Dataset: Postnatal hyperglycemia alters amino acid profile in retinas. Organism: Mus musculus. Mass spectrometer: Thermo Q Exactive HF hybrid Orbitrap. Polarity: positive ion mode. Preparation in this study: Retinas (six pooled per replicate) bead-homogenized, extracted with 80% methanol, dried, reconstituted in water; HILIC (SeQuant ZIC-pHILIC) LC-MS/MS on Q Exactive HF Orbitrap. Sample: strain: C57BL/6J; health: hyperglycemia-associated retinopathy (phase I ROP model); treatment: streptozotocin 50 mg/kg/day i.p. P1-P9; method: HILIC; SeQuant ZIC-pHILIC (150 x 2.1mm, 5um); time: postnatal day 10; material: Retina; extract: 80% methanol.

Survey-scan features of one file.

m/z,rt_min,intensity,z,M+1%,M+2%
128.0708,3.28,5.0e4,-,-,-
125.0964,3.28,5.0e4,-,-,-
444.2490,3.28,4.7e4,-,-,-
179.1278,3.28,4.7e4,-,-,-
160.1332,3.28,4.7e4,-,-,-
204.1019,3.28,4.7e4,-,-,-
290.1596,3.28,4.6e4,-,-,-
252.1229,3.28,4.5e4,-,-,-
216.1229,3.28,4.4e4,-,-,-
101.0603,3.28,4.2e4,-,-,-
109.0653,3.28,4.1e4,-,-,-
210.1123,3.28,4.0e4,-,-,-
549.3209,3.28,3.9e4,-,-,-
154.0862,3.28,3.9e4,-,-,-
288.1437,3.28,3.8e4,-,-,-
189.1234,3.28,3.8e4,-,-,-
85.0655,3.28,3.8e4,-,-,-
195.1016,3.28,3.7e4,-,-,-
228.1594,3.28,3.7e4,-,-,-
111.0445,3.28,3.5e4,-,-,-
275.1059,3.28,3.4e4,-,-,-
204.1230,3.31,2.3e5,-,-,-
120.0811,3.31,2.0e5,-,-,-
166.0863,3.31,2.0e5,-,-,-
251.1388,3.31,1.9e5,-,-,-
288.2166,3.31,1.9e5,-,-,-
285.1331,3.31,1.6e5,-,-,-
342.2637,3.31,1.3e5,-,-,-
169.0860,3.31,1.3e5,-,-,-
251.1486,3.31,1.1e5,-,-,-
220.0967,3.31,1.0e5,-,-,-
185.1284,3.31,9.2e4,-,-,-
174.1489,3.31,9.0e4,-,-,-
216.1342,3.31,8.6e4,-,-,-
288.0131,3.31,7.3e4,-,-,-
236.1491,3.31,7.0e4,-,-,-
302.1596,3.31,6.9e4,-,-,-
326.9798,3.31,6.9e4,-,-,-
286.2010,3.31,6.7e4,-,-,-
364.1963,3.31,6.4e4,-,-,-
402.2123,3.31,6.3e4,-,-,-
244.1653,3.31,6.2e4,-,-,-
261.1207,3.31,5.9e4,-,-,-
165.0758,3.31,5.7e4,-,-,-
214.1547,3.31,5.5e4,-,-,-
112.0762,3.31,5.0e4,-,-,-
163.1230,3.31,4.6e4,-,-,-
356.2430,3.31,4.4e4,-,-,-
277.0941,3.31,4.4e4,-,-,-
241.1042,3.31,4.2e4,-,-,-
274.1832,3.31,4.0e4,-,-,-
283.1658,3.31,3.9e4,-,-,-
172.0968,3.31,3.7e4,-,-,-
107.0861,3.31,3.3e4,-,-,-
307.1149,3.33,1.9e5,1,17,-
330.2272,3.33,1.4e5,-,-,-
150.0550,3.33,5.1e4,-,-,-
212.1490,3.36,1.3e5,-,-,-
279.1371,3.36,9.1e4,-,-,-
212.0387,3.36,4.6e4,-,-,-
213.0983,3.38,3.5e5,1,8,-
125.0712,3.38,1.6e5,-,-,-
296.1351,3.38,5.4e4,-,-,-
139.0179,3.40,1.6e5,-,-,-
250.0507,3.40,1.2e5,-,-,-
157.1699,3.40,1.1e5,-,-,-
152.1281,3.40,1.1e5,-,-,-
135.1017,3.40,6.6e4,-,-,-
88.0763,3.43,4.1e5,1,3,-
165.0481,3.43,1.8e5,-,-,-
149.0743,3.43,6.1e4,-,-,-
160.0968,3.43,5.6e4,-,-,-
219.0796,3.47,6.9e4,-,-,-
174.1125,3.49,1.6e5,-,-,-
142.0864,3.49,1.5e5,1,14,-
156.1019,3.49,1.5e5,1,9,-
112.0873,3.49,8.2e4,-,-,-
215.0701,3.49,5.9e4,-,-,-
73.0768,3.49,4.8e4,-,-,-
298.3465,3.49,3.7e4,-,-,-
105.0744,3.49,3.4e4,-,-,-
103.0871,3.54,2.8e5,1,6,-
195.0585,3.54,8.6e4,-,-,-
190.0531,3.54,7.1e4,-,-,-
152.0164,3.56,2.2e5,-,-,-
166.0654,3.56,1.1e5,-,-,-
145.0318,3.56,3.9e4,-,-,-
152.0706,3.59,4.1e4,-,-,-
222.0524,3.61,1.2e5,-,-,-
154.0974,3.61,7.1e4,-,-,-
207.1227,3.61,4.1e4,-,-,-
168.9459,3.63,1.0e5,-,-,-
224.1489,3.63,6.4e4,-,-,-
222.0792,3.63,4.2e4,-,-,-
258.0733,3.63,3.6e4,-,-,-
260.1853,3.65,1.5e5,-,-,-
234.9175,3.65,5.1e4,-,-,-
167.9936,3.72,3.9e5,1,5,6
176.0851,3.72,4.4e4,-,-,-
146.0811,3.74,2.7e5,1,5,-
221.1697,3.74,1.1e5,1,9,-
224.1095,3.76,4.1e4,-,-,-
110.0605,3.81,4.6e4,-,-,-
120.0559,3.85,1.5e5,-,-,-
100.0762,3.87,3.9e5,1,5,-
144.9275,3.87,5.4e4,-,-,-
151.0964,3.90,3.7e5,1,4,-
168.1230,3.90,1.8e5,1,6,-
151.0324,3.92,2.6e5,1,6,-
221.0522,3.92,6.8e4,-,-,-
183.1127,3.92,4.2e4,-,-,-
175.1076,3.94,8.1e4,-,-,-
282.1097,3.94,7.1e4,1,10,-
133.0972,3.97,1.2e5,-,-,-
127.0868,3.97,8.0e4,-,-,-
180.1017,3.97,5.0e4,-,-,-
145.0133,3.99,3.5e4,-,-,-
235.9127,4.06,2.6e5,1,5,17
103.9557,4.06,4.7e4,-,-,-
144.9503,4.06,4.6e4,-,-,-
86.0607,4.09,3.6e5,1,4,-
233.9146,4.09,3.1e5,-,-,-
123.0301,4.09,5.1e4,-,-,-
123.0798,4.11,9.8e4,-,-,-
129.0660,4.11,5.2e4,-,-,-
132.9647,4.11,4.0e4,-,-,-
174.0219,4.13,1.8e5,1,7,-
134.0812,4.13,8.0e4,-,-,-
145.0137,4.13,4.3e4,-,-,-
178.0289,4.13,3.8e4,-,-,-
144.0655,4.16,1.5e5,-,-,-
130.9666,4.16,1.1e5,-,-,-
123.0315,4.18,3.8e5,-,-,-
80.0501,4.20,1.0e5,-,-,-
142.0975,4.20,6.3e4,-,-,-
131.0546,4.20,6.2e4,-,-,-
144.9508,4.20,3.8e4,-,-,-
277.1180,4.22,5.0e4,-,-,-
208.1541,4.22,4.1e4,-,-,-
118.0866,4.24,2.1e5,-,-,-
172.1078,4.24,1.4e5,-,-,-
193.0721,4.24,5.5e4,-,-,-
174.0582,4.24,3.4e4,-,-,-
122.9806,4.27,2.8e5,-,-,-
72.0451,4.27,1.5e5,-,-,-
124.0862,4.27,1.2e5,-,-,-
114.0553,4.27,5.3e4,-,-,-
143.0815,4.27,4.7e4,-,-,-
160.1161,4.27,4.3e4,-,-,-
106.9720,4.27,3.6e4,-,-,-
79.0419,4.29,1.2e5,-,-,-
176.0704,4.29,7.8e4,-,-,-
256.0586,4.29,6.8e4,-,-,-
70.0658,4.29,3.5e4,-,-,-
123.4327,4.31,7.5e4,-,-,-
154.0861,4.31,6.4e4,-,-,-
211.1187,4.31,5.6e4,-,-,-
123.0888,4.31,4.7e4,-,-,-
89.0562,4.31,4.7e4,-,-,-
180.0443,4.31,4.7e4,-,-,-
214.0505,4.34,5.5e4,-,-,-
244.1904,4.34,3.7e4,-,-,-
186.9357,4.34,3.4e4,-,-,-
122.6801,4.36,1.0e5,-,-,-
202.1183,4.36,6.4e4,-,-,-
628.3221,4.36,5.2e4,-,-,-
296.0512,4.36,3.5e4,-,-,-
247.1072,4.36,3.5e4,-,-,-
113.0714,4.38,6.4e4,-,-,-
78.0341,4.38,6.2e4,-,-,-
204.0687,4.38,3.5e4,-,-,-
216.7242,4.40,2.5e5,-,-,-
195.0843,4.40,7.1e4,-,-,-
904.7778,4.40,6.1e4,-,-,-
279.2493,4.40,4.8e4,-,-,-
69.8125,4.40,4.0e4,-,-,-
304.2114,4.42,2.7e5,1,17,-
287.0611,4.42,2.3e5,-,-,-
79.0419,4.42,2.2e5,-,-,-
265.0791,4.42,2.1e5,-,-,-
175.0475,4.42,2.1e5,-,-,-
123.4339,4.42,1.2e5,-,-,-
122.6810,4.42,1.1e5,-,-,-
123.4312,4.42,9.3e4,-,-,-
105.0452,4.42,8.8e4,-,-,-
120.0640,4.42,8.3e4,-,-,-
226.1933,4.42,6.3e4,-,-,-
228.0015,4.42,5.7e4,-,-,-
353.4289,4.42,5.0e4,-,-,-
279.2526,4.42,4.9e4,-,-,-
327.0536,4.42,3.9e4,-,-,-
88.3567,4.42,3.8e4,-,-,-
96.0449,4.45,3.5e5,-,-,-
243.0972,4.45,1.0e5,-,-,-
188.1278,4.45,6.8e4,-,-,-
104.1074,4.45,5.9e4,-,-,-
461.6195,4.45,5.3e4,-,-,-
81.0177,4.45,5.0e4,-,-,-
157.0782,4.45,4.5e4,-,-,-
186.9364,4.45,4.0e4,-,-,-
100.5296,4.45,3.4e4,-,-,-
115.4044,4.47,5.1e4,-,-,-
628.3107,4.47,4.7e4,-,-,-
353.4235,4.47,3.5e4,-,-,-
154.0496,4.49,1.3e5,-,-,-
476.1673,4.49,1.1e5,-,-,-
143.0814,4.49,3.9e4,-,-,-
461.6242,4.49,3.8e4,-,-,-
79.0419,4.51,2.3e5,-,-,-
122.6784,4.51,1.3e5,-,-,-
136.0392,4.51,1.1e5,-,-,-
123.4341,4.51,1.1e5,-,-,-
222.7851,4.51,9.9e4,-,-,-
226.0032,4.51,8.0e4,-,-,-
75.1005,4.51,4.1e4,-,-,-
284.3308,4.51,4.0e4,-,-,-
177.0656,4.55,8.7e4,-,-,-
904.7699,4.55,3.7e4,-,-,-
282.1192,4.58,1.6e5,-,-,-
123.0365,4.60,1.0e5,-,-,-
344.9277,4.60,6.9e4,-,-,-
258.1697,4.60,3.8e4,-,-,-
346.9258,4.60,3.3e4,-,-,-
127.0502,4.62,3.5e5,-,-,-
102.0554,4.62,9.2e4,-,-,-
97.0401,4.62,8.7e4,-,-,-
154.0973,4.62,6.3e4,-,-,-
230.1496,4.62,5.6e4,-,-,-
109.0764,4.62,5.2e4,-,-,-
123.0316,4.64,3.3e5,-,-,-
302.1958,4.64,2.1e5,-,-,-
130.0863,4.66,3.9e5,1,5,-
150.0582,4.66,1.6e5,-,-,-
256.0586,4.66,6.8e4,-,-,-
187.0962,4.66,3.6e4,-,-,-
120.0660,4.68,1.6e5,-,-,-
172.0966,4.68,8.4e4,-,-,-
167.0926,4.71,3.6e4,-,-,-
131.0162,4.73,4.3e4,-,-,-
153.0999,4.73,3.7e4,-,-,-
154.0690,4.75,2.1e5,-,-,-
69.0454,4.75,1.6e5,-,-,-
86.0607,4.75,1.5e5,-,-,-
206.0480,4.75,7.4e4,-,-,-
102.0377,4.75,4.2e4,-,-,-
203.1388,4.75,4.0e4,-,-,-
114.0553,4.75,3.5e4,-,-,-
85.0113,4.77,3.8e4,-,-,-
152.0497,4.82,4.2e5,-,-,-
205.0639,4.82,2.6e5,-,-,-
161.0920,4.82,1.1e5,-,-,-
159.0140,4.82,7.9e4,-,-,-
115.0506,4.84,7.6e4,-,-,-
180.0444,4.84,5.9e4,-,-,-
146.0811,4.84,3.5e4,-,-,-
176.0375,4.86,1.6e5,-,-,-
148.0967,4.88,1.0e5,-,-,-
170.1174,4.88,5.8e4,-,-,-
170.0923,4.91,6.7e4,-,-,-
179.1035,4.91,4.7e4,-,-,-
246.2411,4.98,3.7e4,-,-,-
193.1083,4.98,3.3e4,-,-,-
98.0719,5.00,7.7e4,-,-,-
73.0768,5.00,5.6e4,-,-,-
246.1014,5.00,4.0e4,-,-,-
101.0715,5.00,3.3e4,-,-,-
265.9600,5.02,5.8e4,-,-,-
246.0991,5.02,4.5e4,-,-,-
147.0764,5.04,1.1e5,-,-,-
102.0919,5.04,3.8e4,-,-,-
274.1645,5.04,3.5e4,-,-,-
151.0614,5.07,2.8e5,1,5,-
124.0871,5.07,2.3e5,-,-,-
226.0531,5.07,2.3e5,1,9,4
87.0560,5.07,6.1e4,-,-,-
139.0502,5.09,2.4e5,-,-,-
234.1333,5.09,1.3e5,1,11,-
111.0557,5.09,6.5e4,-,-,-
230.0602,5.09,4.7e4,-,-,-
121.0399,5.16,1.0e5,-,-,-
106.0867,5.16,4.3e4,-,-,-
188.0915,5.16,3.8e4,-,-,-
134.0813,5.18,1.7e5,-,-,-
218.0844,5.18,3.4e4,-,-,-
273.0454,5.28,1.6e5,1,9,-
146.0270,5.28,1.4e5,-,-,-
154.0610,5.28,7.0e4,-,-,-
462.1516,5.28,6.6e4,-,-,-
308.0851,5.28,6.0e4,-,-,-
313.0380,5.28,3.4e4,-,-,-
113.0349,5.32,3.8e5,-,-,-
102.0555,5.32,1.7e5,-,-,-
251.0635,5.32,9.6e4,1,9,-
229.0819,5.32,8.7e4,-,-,-
204.1229,5.32,6.9e4,-,-,-
117.0550,5.32,6.0e4,-,-,-
244.1541,5.32,5.7e4,-,-,-
81.0342,5.32,5.3e4,-,-,-
271.0744,5.32,4.2e4,-,-,-
294.2539,5.32,3.7e4,1,22,-
286.1030,5.35,1.1e5,-,-,-
99.0446,5.35,4.3e4,-,-,-
168.0655,5.40,1.6e5,-,-,-
183.1015,5.40,1.4e5,1,11,-
160.1331,5.40,1.3e5,1,7,-
124.0396,5.40,4.8e4,-,-,-
150.0549,5.40,4.5e4,-,-,-
229.1546,5.42,3.5e5,-,-,-
241.1043,5.42,8.9e4,1,10,-
113.0713,5.42,8.8e4,-,-,-
206.0811,5.47,6.2e4,-,-,-
211.9963,5.49,3.7e5,-,-,-
223.9496,5.49,3.6e5,-,-,-
116.0709,5.49,2.5e5,-,-,-
379.0214,5.49,8.2e4,-,-,-
219.0796,5.49,7.4e4,-,-,-
189.1232,5.49,6.9e4,-,-,-
75.0560,5.49,4.4e4,-,-,-
256.1651,5.49,4.3e4,-,-,-
85.0291,5.49,4.3e4,-,-,-
423.0840,5.49,4.1e4,-,-,-
156.1382,5.49,3.6e4,-,-,-
230.1579,5.49,3.4e4,-,-,-
225.9479,5.52,1.3e5,-,-,-
240.1017,5.52,1.0e5,-,-,-
401.0033,5.52,9.4e4,-,-,-
128.0707,5.52,6.0e4,-,-,-
251.9886,5.54,1.3e5,-,-,-
232.0899,5.54,1.1e5,-,-,-
306.1115,5.54,5.5e4,-,-,-
212.0388,5.54,4.4e4,-,-,-
224.0916,5.56,3.0e5,-,-,-
254.1019,5.56,1.3e5,1,12,-
253.0225,5.56,7.8e4,-,-,-
182.0811,5.56,4.4e4,-,-,-
324.0231,5.58,4.4e4,-,-,-
150.0775,5.58,4.3e4,-,-,-
282.1906,5.58,3.6e4,-,-,-
209.1019,5.58,3.5e4,-,-,-
317.9602,5.58,3.4e4,-,-,-
283.1034,5.60,1.4e5,-,-,-
242.2225,5.60,8.9e4,1,18,-
312.1299,5.60,6.2e4,-,-,-
228.2320,5.60,5.0e4,-,-,-
137.0651,5.62,3.2e5,1,4,-
100.0398,5.62,7.6e4,-,-,-
269.1601,5.62,6.9e4,-,-,-
136.0756,5.62,5.3e4,-,-,-
225.0949,5.62,4.0e4,-,-,-
198.0248,5.62,3.9e4,-,-,-
131.0637,5.62,3.4e4,-,-,-
83.0749,5.62,3.4e4,-,-,-
156.9984,5.65,1.5e5,-,-,-
136.0326,5.65,9.4e4,-,-,-
117.0661,5.65,8.5e4,-,-,-
173.0808,5.65,4.9e4,-,-,-
236.0914,5.65,4.5e4,-,-,-
226.2276,5.65,4.3e4,-,-,-
257.1491,5.65,3.9e4,-,-,-
164.9813,5.65,3.4e4,-,-,-
67.1507,5.65,3.4e4,-,-,-
232.0904,5.67,1.2e5,1,10,-
222.7872,5.67,4.4e4,-,-,-
269.1840,5.69,1.1e5,-,-,-
302.9170,5.69,9.7e4,-,-,-
119.0354,5.69,8.9e4,-,-,-
327.0077,5.69,4.7e4,-,-,-
131.0638,5.69,4.4e4,-,-,-
225.9479,5.71,1.4e5,-,-,-
232.2170,5.71,9.5e4,-,-,-
234.1580,5.71,7.9e4,-,-,-
144.9274,5.71,5.6e4,-,-,-
272.5981,5.74,9.3e4,-,-,-
170.0811,5.74,8.4e4,-,-,-
268.4201,5.74,6.5e4,-,-,-
373.0812,5.74,6.2e4,-,-,-
237.0899,5.74,4.5e4,-,-,-
267.7972,5.74,3.9e4,-,-,-
156.1018,5.74,3.5e4,-,-,-
269.0244,5.76,1.4e5,-,-,-
267.9431,5.76,1.3e5,-,-,-
267.8658,5.76,8.8e4,-,-,-
192.0516,5.76,8.6e4,-,-,-
268.1639,5.76,6.5e4,3,45,-
240.1420,5.76,5.4e4,-,-,-
346.0810,5.76,5.2e4,-,-,-
268.1943,5.76,4.6e4,-,-,-
261.1442,5.76,4.0e4,-,-,-
274.1395,5.76,3.9e4,-,-,-
252.2436,5.76,3.4e4,-,-,-
83.0745,5.76,3.4e4,-,-,-
279.2510,5.76,3.4e4,-,-,-
136.0901,5.78,1.4e5,-,-,-
266.8927,5.78,8.6e4,-,-,-
269.3223,5.78,8.6e4,-,-,-
178.0718,5.78,6.7e4,-,-,-
268.4080,5.78,5.0e4,-,-,-
324.0838,5.78,4.5e4,-,-,-
212.1496,5.78,4.4e4,-,-,-
390.0879,5.78,3.9e4,-,-,-
